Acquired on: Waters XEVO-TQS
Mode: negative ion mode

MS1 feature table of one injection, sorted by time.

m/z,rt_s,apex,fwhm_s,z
153.582,133,2.7e6,18,-
135.847,133,1.5e6,29,-
134.823,136,8.3e6,21,-
134.951,136,7.8e6,21,-
162.993,136,6.9e6,18,-
162.609,136,6.6e6,18,-
164.850,136,6.6e6,16,-
160.496,136,6.4e6,16,-
136.936,136,5.7e6,13,-
164.722,136,5.1e6,24,-
164.786,136,4.6e6,18,-
164.593,136,4.4e6,24,-
162.289,136,4.3e6,16,-
136.744,136,3.9e6,21,-
199.229,136,3.8e6,13,-
135.207,136,3.8e6,16,-
136.616,136,3.6e6,13,-
165.042,136,3.6e6,21,-
137.000,136,3.5e6,34,-
257.423,136,3.2e6,21,-
168.499,136,2.4e6,29,-
256.270,136,2.3e6,37,-
257.231,136,2.2e6,16,-
132.966,136,1.7e6,29,-
160.624,138,8.9e6,18,-
160.880,138,8.7e6,24,-
160.752,138,7.8e6,18,-
160.368,138,7.6e6,16,-
161.008,138,7.4e6,18,-
160.688,138,6.9e6,21,-
161.072,138,6.6e6,16,-
255.694,138,5.6e6,24,-
255.886,138,4.9e6,26,-
257.679,138,4.5e6,21,-
257.935,138,3.8e6,21,-
255.758,138,3.7e6,26,-
257.295,138,3.4e6,21,-
257.743,138,3.2e6,18,-
257.551,138,3.2e6,21,-
135.975,138,1.9e6,26,-
429.689,138,1.6e6,21,-
115.104,141,4.2e6,18,-
114.528,141,4.0e6,11,-
199.037,141,2.6e6,34,-
259.599,141,2.0e6,8,-
404.468,141,1.6e6,21,-
71.119,141,1.2e6,18,-
403.892,143,3.9e6,11,-
402.163,143,3.1e6,24,-
258.575,143,3.0e6,18,-
258.959,143,2.9e6,13,-
429.881,143,2.6e6,18,-
258.831,143,2.2e6,16,-
430.329,143,1.9e6,21,-
70.991,143,1.3e6,11,-
258.767,146,3.2e6,11,-
402.099,146,3.1e6,18,-
258.447,146,2.9e6,8,-
402.291,146,2.5e6,21,-
401.907,146,2.5e6,21,-
430.137,146,2.1e6,21,-
259.151,146,2.1e6,18,-
401.971,146,2.0e6,16,-
258.511,146,2.0e6,8,-
115.296,146,2.0e6,21,-
402.355,146,1.5e6,18,-
402.548,146,1.4e6,18,-
70.927,146,1.3e6,13,-
404.532,146,1.0e6,13,-
402.035,149,2.2e6,21,-
401.715,149,1.5e6,18,-
404.276,149,1.4e6,13,-
429.945,149,1.3e6,13,-
429.753,149,9.5e5,13,-
198.781,151,3.9e6,11,-
198.909,151,2.2e6,21,-
401.779,151,1.9e6,24,-
404.212,154,2.5e6,8,-
402.227,157,2.2e6,24,-
430.393,157,1.5e6,21,-
160.688,159,1.1e7,16,-
160.496,159,8.5e6,16,-
161.072,159,8.1e6,18,-
161.008,159,8.0e6,18,-
160.624,159,7.5e6,16,-
162.673,159,7.4e6,21,-
162.993,159,7.3e6,21,-
162.865,159,7.0e6,21,-
162.417,159,5.8e6,18,-
161.136,159,5.3e6,16,-
161.200,159,5.3e6,13,-
114.528,159,3.4e6,40,-
162.289,159,2.9e6,24,-
160.944,162,9.8e6,21,-
134.759,162,9.6e6,13,-
182.391,162,9.2e6,8,-
160.752,162,8.8e6,16,-
160.816,162,8.7e6,21,-
184.632,162,8.2e6,11,-
134.695,162,7.9e6,13,-
